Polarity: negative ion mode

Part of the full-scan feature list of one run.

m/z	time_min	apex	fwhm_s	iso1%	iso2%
324.741	10.31	1.6e1	9	-	-
264.814	10.32	1.9e1	9	-	-
158.930	10.32	1.2e1	8	-	-
186.880	10.32	1.0e1	9	-	-
303.777	10.34	2.6e1	11	-	-
201.882	10.34	1.7e1	9	-	-
198.886	10.34	1.3e1	15	-	-
404.775	10.34	9.2e0	7	-	-
190.879	10.36	2.6e1	28	-	-
148.894	10.36	2.4e1	12	-	-
204.884	10.36	2.0e1	8	-	-
360.711	10.36	1.8e1	7	-	-
178.841	10.36	1.4e1	8	-	-
574.673	10.36	1.1e1	16	-	-
483.676	10.36	8.5e0	7	-	-
752.519	10.36	7.1e0	10	-	-
184.885	10.37	1.4e1	21	-	-
594.624	10.37	1.3e1	7	-	-
418.772	10.39	2.2e1	12	-	-
345.841	10.39	9.1e0	13	-	-
247.810	10.39	9.0e0	6	-	-
248.928	10.41	1.4e1	13	-	-
182.928	10.41	1.2e1	10	-	-
314.741	10.41	9.9e0	7	-	-
542.587	10.41	9.6e0	8	-	-
123.963	10.41	9.1e0	23	-	-
160.927	10.41	7.1e0	9	-	-
531.702	10.44	2.1e1	18	-	-
117.924	10.44	1.8e1	38	-	-
112.978	10.44	7.6e0	5	-	-
148.893	10.46	2.0e1	15	-	-
529.697	10.46	1.9e1	26	-	-
239.865	10.46	1.8e1	9	-	-
192.880	10.46	1.5e1	8	-	-
160.931	10.46	1.1e1	6	-	-
404.689	10.46	9.8e0	12	-	-
126.897	10.46	8.8e0	9	-	-
305.771	10.48	2.6e1	7	-	-
262.816	10.48	2.6e1	8	-	-
324.747	10.48	1.2e1	6	-	-
194.896	10.48	7.1e0	5	-	-
188.880	10.49	1.7e1	21	-	-
254.832	10.49	1.4e1	12	-	-
420.770	10.49	1.3e1	13	-	-
570.680	10.49	7.1e0	9	-	-
255.824	10.49	7.1e0	6	-	-
190.882	10.51	2.3e1	12	-	-
259.812	10.51	1.5e1	13	-	-
102.962	10.51	1.3e1	20	-	-
480.671	10.51	1.0e1	7	-	-
452.665	10.51	8.9e0	9	-	-
449.715	10.51	8.4e0	6	-	-
587.584	10.51	8.3e0	8	-	-
492.700	10.53	1.2e1	9	-	-
326.810	10.53	9.3e0	8	-	-
166.883	10.54	2.0e1	4	-	-
401.791	10.56	2.0e1	11	-	-
260.816	10.56	1.9e1	6	-	-
310.777	10.56	1.8e1	5	-	-
220.822	10.58	2.0e1	23	-	-
145.895	10.58	1.6e1	11	-	-
632.604	10.58	9.5e0	7	-	-
261.812	10.59	2.1e1	10	-	-
224.817	10.59	7.1e0	6	-	-
307.771	10.61	1.7e1	13	-	-
542.712	10.61	1.2e1	5	-	-
306.771	10.63	2.5e1	9	-	-
184.887	10.63	1.7e1	12	-	-
260.809	10.65	2.7e1	11	-	-
300.778	10.65	1.9e1	6	-	-
192.879	10.65	1.5e1	8	-	-
234.859	10.65	1.2e1	9	-	-
186.882	10.65	1.0e1	12	-	-
136.884	10.65	8.1e0	12	-	-
142.886	10.66	2.0e1	6	-	-
166.882	10.66	1.7e1	13	-	-
595.593	10.66	7.1e0	7	-	-
140.895	10.68	2.4e1	45	-	-
300.782	10.68	2.1e1	11	-	-
158.932	10.68	1.5e1	14	-	-
363.711	10.68	1.5e1	8	-	-
486.725	10.68	1.1e1	10	-	-
418.958	10.68	1.0e1	9	-	-
112.980	10.68	7.1e0	8	-	-
258.814	10.70	2.5e1	21	-	-
104.925	10.70	1.3e1	12	-	-
245.853	10.70	1.2e1	8	-	-
300.863	10.70	9.1e0	7	-	-
399.787	10.70	8.1e0	10	-	-
320.750	10.71	2.0e1	10	-	-
310.771	10.71	2.0e1	8	-	-
222.822	10.71	1.2e1	9	-	-
192.883	10.71	9.1e0	9	-	-
242.850	10.73	2.6e1	9	-	-
176.852	10.73	2.0e1	30	-	-
218.818	10.73	1.8e1	17	-	-
488.759	10.73	1.4e1	12	-	-
380.704	10.73	1.1e1	8	-	-
127.923	10.73	6.1e0	9	-	-
246.845	10.75	2.6e1	30	-	-
303.778	10.75	2.1e1	16	-	-
118.922	10.75	1.9e1	9	-	-
238.857	10.75	1.7e1	10	-	-
248.847	10.75	1.1e1	7	-	-
416.765	10.75	1.0e1	8	-	-
180.878	10.75	7.1e0	8	-	-
188.879	10.76	1.6e1	10	-	-
418.773	10.78	2.3e1	10	-	-
527.687	10.78	1.5e1	12	-	-
167.968	10.78	7.1e0	9	-	-
316.860	10.82	1.4e1	15	-	-
174.888	10.83	1.9e1	9	-	-
204.875	10.85	2.1e1	9	-	-
301.771	10.85	1.8e1	11	-	-
206.866	10.85	1.4e1	8	-	-
420.772	10.85	1.1e1	9	-	-
184.889	10.87	1.9e1	11	-	-
198.889	10.87	1.1e1	9	-	-
238.864	10.88	1.8e1	9	-	-
214.824	10.88	9.1e0	7	-	-
290.785	10.88	8.9e0	10	-	-
309.775	10.90	1.0e1	6	-	-
252.849	10.92	1.3e1	10	-	-
146.920	10.93	2.3e1	19	-	-
145.892	10.93	2.0e1	12	-	-
243.851	10.93	1.7e1	8	-	-
234.866	10.93	1.1e1	10	-	-
256.087	10.93	8.1e0	9	-	-
310.772	10.95	1.7e1	15	-	-
174.892	10.95	1.6e1	7	-	-
188.882	10.95	1.1e1	8	-	-
240.855	10.97	2.6e1	13	-	-
299.776	10.97	1.1e1	9	-	-
142.939	10.97	8.0e0	9	-	-
123.964	10.99	9.1e0	14	-	-
128.925	10.99	7.1e0	6	-	-
102.961	11.00	2.1e1	28	-	-
296.782	11.00	1.8e1	5	-	-
488.752	11.00	1.2e1	7	-	-
324.746	11.00	1.2e1	4	-	-
302.773	11.02	2.9e1	12	-	-
140.892	11.02	1.9e1	20	-	-
112.980	11.02	1.4e1	8	-	-
358.757	11.02	5.3e0	9	-	-
163.886	11.04	2.5e1	6	-	-
245.807	11.04	1.6e1	7	-	-
644.595	11.04	1.2e1	8	-	-
345.841	11.04	6.1e0	9	-	-
401.786	11.05	2.1e1	8	-	-
244.851	11.05	2.0e1	10	-	-
430.782	11.05	1.4e1	7	-	-
104.928	11.05	1.0e1	10	-	-
494.711	11.07	1.3e1	12	-	-
144.885	11.09	3.0e1	11	-	-
305.770	11.09	2.4e1	15	-	-
242.851	11.09	2.4e1	7	-	-
533.698	11.09	1.2e1	7	-	-
187.879	11.09	1.2e1	15	-	-
344.843	11.10	2.7e1	15	-	-
129.927	11.10	1.4e1	15	-	-
146.931	11.12	2.3e1	10	-	-
112.984	11.12	8.1e0	6	-	-
764.561	11.12	5.1e0	12	-	-
320.742	11.14	2.2e1	22	-	-
322.743	11.14	2.0e1	9	-	-
316.854	11.14	1.8e1	7	-	-
301.774	11.14	1.4e1	13	-	-
271.854	11.14	1.3e1	10	-	-
636.569	11.14	1.0e1	9	-	-
704.519	11.14	8.1e0	8	-	-
340.846	11.16	2.9e1	10	-	-
145.892	11.16	1.9e1	15	-	-
300.784	11.16	1.9e1	7	-	-
204.881	11.16	1.8e1	23	-	-
178.835	11.16	1.1e1	9	-	-
190.879	11.17	2.9e1	32	-	-
174.895	11.17	1.1e1	8	-	-
250.848	11.17	1.1e1	9	-	-
414.729	11.17	9.7e0	7	-	-
136.884	11.19	1.4e1	6	-	-
160.928	11.19	1.3e1	22	-	-
217.823	11.19	1.2e1	9	-	-
175.856	11.19	7.5e0	7	-	-
485.266	11.21	1.1e1	11	-	-
178.880	11.21	1.1e1	11	-	-
134.886	11.21	8.5e0	9	-	-
246.846	11.22	2.4e1	10	-	-
308.769	11.22	1.9e1	6	-	-
346.808	11.22	1.6e1	8	-	-
206.862	11.22	1.5e1	7	-	-
529.693	11.22	1.5e1	7	-	-
496.704	11.22	1.4e1	6	-	-
123.963	11.24	1.0e1	14	-	-
101.962	11.26	2.2e1	28	-	-
222.826	11.26	2.0e1	5	-	-
418.774	11.27	2.0e1	14	-	-
318.749	11.27	1.9e1	8	-	-
270.854	11.29	2.6e1	31	-	-
265.135	11.29	1.9e1	20	-	-
743.450	11.29	1.1e1	14	-	-
